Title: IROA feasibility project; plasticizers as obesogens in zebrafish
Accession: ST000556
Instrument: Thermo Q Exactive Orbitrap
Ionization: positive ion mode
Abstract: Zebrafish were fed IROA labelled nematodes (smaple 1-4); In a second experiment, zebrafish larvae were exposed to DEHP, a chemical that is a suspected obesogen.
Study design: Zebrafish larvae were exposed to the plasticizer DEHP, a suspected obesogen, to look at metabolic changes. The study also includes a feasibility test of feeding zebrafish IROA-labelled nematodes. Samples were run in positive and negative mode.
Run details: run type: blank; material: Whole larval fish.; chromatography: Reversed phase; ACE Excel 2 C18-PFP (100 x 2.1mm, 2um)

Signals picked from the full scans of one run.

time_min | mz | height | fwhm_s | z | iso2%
0.06 | 140.057 | 3.0e5 | 1 | - | -
0.06 | 126.066 | 6.3e4 | 2 | - | -
0.06 | 225.991 | 2.0e5 | 1 | - | -
0.06 | 121.051 | 1.7e5 | 1 | - | -
0.06 | 88.050 | 1.3e5 | 1 | - | -
0.06 | 160.964 | 8.8e4 | 2 | - | -
0.06 | 338.342 | 3.0e5 | 1 | - | -
0.06 | 130.533 | 1.3e5 | 1 | - | -
0.06 | 187.999 | 3.9e4 | 2 | - | -
0.06 | 78.500 | 2.0e5 | 1 | - | -
0.06 | 125.071 | 1.7e5 | 1 | - | -
0.06 | 143.081 | 1.5e5 | 1 | - | -
0.06 | 103.086 | 1.2e5 | 1 | - | -
0.07 | 131.929 | 2.7e5 | 1 | - | -
0.07 | 122.964 | 2.6e5 | 1 | - | -
0.07 | 91.008 | 2.5e5 | 1 | - | -
0.07 | 213.983 | 2.1e5 | 1 | - | -
0.07 | 113.518 | 1.8e5 | 1 | - | -
0.07 | 119.517 | 1.7e5 | 1 | - | -
0.07 | 119.523 | 1.6e5 | 1 | - | -
0.07 | 97.076 | 1.2e5 | 1 | - | -
0.07 | 128.107 | 1.2e5 | 1 | - | -
0.07 | 92.006 | 1.2e5 | 1 | - | -
0.07 | 88.004 | 1.1e5 | 1 | - | -
0.07 | 209.946 | 1.1e5 | 1 | - | -
0.07 | 133.927 | 1.0e5 | 1 | - | -
0.07 | 130.097 | 1.0e5 | 1 | - | -
0.07 | 96.972 | 4.5e4 | 1 | - | -
0.07 | 194.117 | 3.8e4 | 1 | - | -
0.07 | 127.961 | 3.4e5 | 1 | - | -
0.07 | 96.961 | 3.2e5 | 1 | - | -
0.07 | 119.025 | 3.0e5 | 1 | - | -
0.07 | 91.006 | 3.0e5 | 1 | - | -
0.07 | 201.991 | 2.9e5 | 1 | - | -
0.07 | 171.149 | 2.9e5 | 34 | - | -
0.07 | 142.991 | 2.8e5 | 1 | - | -
0.07 | 132.531 | 2.7e5 | 1 | - | -
0.07 | 234.956 | 2.5e5 | 1 | - | -
0.07 | 72.937 | 2.4e5 | 1 | - | -
0.07 | 246.861 | 2.3e5 | 1 | - | -
0.07 | 86.506 | 2.3e5 | 1 | - | -
0.07 | 143.039 | 2.2e5 | 7 | - | -
0.07 | 136.468 | 2.2e5 | 1 | - | -
0.07 | 72.081 | 2.2e5 | 1 | - | -
0.07 | 145.972 | 2.1e5 | 1 | - | -
0.07 | 102.509 | 2.1e5 | 1 | - | -
0.07 | 114.964 | 2.0e5 | 1 | - | -
0.07 | 226.012 | 2.0e5 | 1 | - | -
0.07 | 92.503 | 1.9e5 | 1 | - | -
0.07 | 138.495 | 1.8e5 | 1 | - | -
0.07 | 130.492 | 1.7e5 | 1 | - | -
0.07 | 120.025 | 1.7e5 | 1 | - | -
0.07 | 330.914 | 1.6e5 | 1 | - | -
0.07 | 96.515 | 1.5e5 | 1 | - | -
0.07 | 117.959 | 1.5e5 | 1 | - | -
0.07 | 108.015 | 1.4e5 | 1 | - | -
0.07 | 100.076 | 1.4e5 | 1 | - | -
0.07 | 196.017 | 1.4e5 | 1 | - | -
0.07 | 70.991 | 9.9e4 | 1 | - | -
0.07 | 168.489 | 8.9e4 | 1 | - | -
0.07 | 116.070 | 8.9e4 | 34 | - | -
0.07 | 95.044 | 8.6e4 | 1 | - | -
0.07 | 230.889 | 6.8e4 | 1 | - | -
0.07 | 115.024 | 6.0e4 | 1 | - | -
0.07 | 127.086 | 5.2e4 | 1 | - | -
0.07 | 171.006 | 5.1e4 | 6 | - | -
0.07 | 95.973 | 4.2e4 | 1 | - | -
0.07 | 147.970 | 2.6e5 | 1 | - | -
0.07 | 193.929 | 2.4e5 | 1 | - | -
0.07 | 108.023 | 8.4e4 | 1 | - | -
0.07 | 208.039 | 7.2e4 | 4 | - | -
0.07 | 86.060 | 6.2e4 | 15 | - | -
0.08 | 131.081 | 3.3e5 | 1 | - | -
0.08 | 119.013 | 3.3e5 | 2 | - | -
0.08 | 156.966 | 1.7e5 | 10 | - | -
0.08 | 167.998 | 1.7e5 | 2 | - | -
0.08 | 149.988 | 1.4e5 | 1 | - | -
0.08 | 169.998 | 1.3e5 | 2 | - | -
0.08 | 276.896 | 1.0e5 | 1 | - | -
0.08 | 161.003 | 7.0e4 | 14 | - | -
0.08 | 118.984 | 6.2e4 | 1 | - | -
0.08 | 152.478 | 6.0e4 | 1 | - | -
0.08 | 195.993 | 1.6e5 | 4 | - | -
0.08 | 126.972 | 1.5e5 | 2 | - | -
0.08 | 223.987 | 1.3e5 | 8 | 1 | -
0.08 | 128.971 | 1.1e5 | 2 | - | -
0.08 | 128.950 | 9.1e4 | 13 | - | -
0.08 | 75.055 | 9.0e4 | 6 | - | -
0.08 | 125.530 | 8.6e4 | 1 | - | -
0.08 | 128.070 | 5.1e4 | 27 | - | -
0.08 | 151.479 | 4.9e4 | 1 | - | -
0.08 | 125.965 | 4.6e4 | 3 | - | -
0.08 | 208.943 | 4.1e4 | 1 | - | -
0.08 | 178.990 | 3.6e4 | 3 | - | -
0.08 | 210.932 | 3.5e4 | 4 | - | -
0.09 | 162.002 | 5.8e4 | 11 | - | -
0.09 | 218.984 | 4.3e4 | 6 | - | -
0.09 | 197.992 | 4.1e4 | 4 | - | -
0.09 | 164.994 | 8.9e4 | 33 | - | -
0.09 | 136.062 | 4.2e4 | 6 | - | -
0.10 | 99.055 | 1.3e5 | 34 | - | -
0.10 | 115.050 | 1.0e5 | 12 | - | -
0.10 | 93.021 | 6.9e4 | 7 | - | -
0.10 | 100.050 | 3.8e4 | 14 | - | -
0.11 | 114.073 | 5.5e4 | 10 | - | -
0.11 | 86.035 | 6.5e4 | 10 | - | -
0.12 | 84.044 | 6.5e4 | 22 | - | -
0.13 | 79.006 | 4.0e4 | 8 | - | -
0.13 | 101.034 | 9.4e4 | 18 | - | -
0.13 | 190.003 | 6.3e4 | 19 | - | -
0.14 | 87.044 | 9.4e4 | 19 | - | -
0.15 | 161.969 | 1.1e5 | 21 | - | -
0.16 | 172.977 | 8.0e4 | 20 | - | -
0.16 | 113.034 | 6.3e4 | 26 | - | -
0.17 | 96.002 | 8.9e4 | 14 | - | -
0.17 | 104.045 | 4.5e4 | 33 | - | -
0.17 | 107.049 | 3.6e4 | 19 | - | -
0.17 | 148.039 | 6.8e4 | 32 | - | -
0.17 | 76.039 | 5.7e4 | 33 | - | -
0.18 | 85.028 | 3.8e4 | 30 | - | -
0.19 | 186.956 | 1.9e5 | 31 | - | -
0.19 | 115.075 | 1.1e5 | 24 | - | -
0.19 | 94.005 | 2.6e5 | 16 | - | -
0.19 | 101.059 | 1.0e5 | 22 | - | -
0.19 | 103.050 | 7.6e4 | 33 | - | -
0.19 | 84.081 | 7.0e4 | 34 | - | -
0.19 | 104.034 | 4.0e4 | 32 | - | -
0.20 | 113.060 | 4.7e4 | 30 | - | -
0.21 | 200.972 | 4.6e4 | 31 | - | -
0.21 | 129.091 | 4.4e4 | 27 | - | -
0.21 | 102.055 | 1.1e5 | 33 | - | -
0.22 | 114.971 | 5.6e4 | 33 | - | -
0.24 | 130.050 | 3.8e4 | 29 | - | -
0.25 | 88.039 | 1.2e5 | 25 | 1 | -
0.25 | 100.039 | 1.2e5 | 32 | - | -
0.25 | 129.963 | 4.1e4 | 28 | - | -
0.25 | 99.044 | 3.8e4 | 30 | - | -
0.25 | 86.035 | 3.7e4 | 11 | - | -
0.26 | 177.980 | 5.3e4 | 25 | - | -
0.27 | 127.967 | 5.8e4 | 28 | - | -
0.28 | 119.081 | 1.6e5 | 24 | - | -
0.29 | 102.021 | 3.6e4 | 16 | - | -
0.29 | 116.053 | 2.4e5 | 29 | - | -
0.29 | 152.947 | 4.7e4 | 29 | 1 | -
0.29 | 157.993 | 3.5e4 | 24 | - | -
0.34 | 120.077 | 7.6e4 | 28 | - | -
0.38 | 123.044 | 4.6e4 | 30 | - | -
0.39 | 157.973 | 8.0e4 | 27 | - | -
0.39 | 118.050 | 4.9e4 | 33 | - | -
0.39 | 160.973 | 4.2e4 | 26 | - | -
0.44 | 88.076 | 1.6e5 | 12 | - | -
0.48 | 193.988 | 9.5e4 | 32 | - | -
0.49 | 89.035 | 1.4e5 | 30 | - | -
0.52 | 156.042 | 2.9e5 | 29 | 1 | -
0.52 | 140.982 | 5.3e4 | 28 | - | -
0.53 | 98.984 | 2.4e5 | 33 | - | -
0.53 | 167.977 | 7.2e4 | 28 | - | -
0.53 | 170.973 | 4.2e4 | 27 | - | -
0.55 | 141.978 | 8.3e4 | 27 | - | -
0.56 | 138.986 | 6.6e4 | 28 | - | -
0.56 | 121.072 | 3.7e4 | 30 | - | -
0.56 | 124.019 | 3.6e4 | 4 | - | -
0.56 | 198.001 | 1.2e5 | 4 | - | -
0.56 | 152.997 | 8.0e4 | 4 | - | -
0.56 | 199.029 | 5.6e4 | 4 | - | -
0.56 | 171.034 | 5.0e4 | 4 | - | -
0.57 | 174.984 | 8.8e4 | 4 | - | -
0.57 | 144.023 | 5.6e4 | 5 | - | -
0.57 | 166.029 | 5.2e4 | 4 | - | -
0.57 | 125.002 | 2.5e5 | 4 | - | -
0.57 | 97.008 | 2.0e5 | 5 | - | -
0.57 | 184.969 | 5.8e4 | 4 | - | -
0.57 | 201.992 | 4.5e4 | 5 | - | -
0.57 | 161.050 | 1.0e5 | 4 | - | -
0.57 | 138.034 | 8.6e4 | 4 | - | -
0.58 | 106.008 | 6.1e4 | 5 | - | -
0.58 | 83.037 | 1.5e5 | 1 | - | -
0.58 | 116.976 | 5.6e4 | 4 | - | -
0.58 | 207.985 | 5.4e4 | 5 | - | -
0.58 | 88.981 | 4.2e4 | 4 | - | -
0.58 | 179.990 | 3.9e4 | 4 | - | -
0.59 | 172.018 | 7.4e4 | 4 | - | -
0.59 | 113.529 | 3.5e4 | 3 | - | -
0.59 | 97.029 | 2.2e5 | 4 | - | -
0.59 | 195.967 | 1.5e5 | 3 | - | -
0.59 | 187.986 | 1.5e5 | 3 | - | -
0.59 | 199.927 | 1.3e5 | 3 | - | -
0.59 | 119.001 | 1.1e5 | 4 | - | -
0.59 | 147.989 | 8.2e4 | 3 | - | -
0.59 | 94.521 | 6.3e4 | 3 | - | -
0.59 | 195.926 | 5.2e4 | 3 | - | -
0.59 | 173.030 | 5.1e4 | 4 | - | -
0.59 | 154.497 | 4.9e4 | 2 | - | -
0.59 | 134.003 | 4.4e4 | 4 | - | -
0.59 | 273.954 | 4.2e4 | 3 | - | -
0.59 | 174.025 | 3.8e4 | 3 | - | -
0.60 | 162.007 | 3.1e5 | 3 | - | -
0.60 | 129.019 | 2.7e5 | 3 | - | -
0.60 | 111.039 | 2.6e5 | 4 | - | -
0.60 | 153.033 | 2.0e5 | 3 | - | -
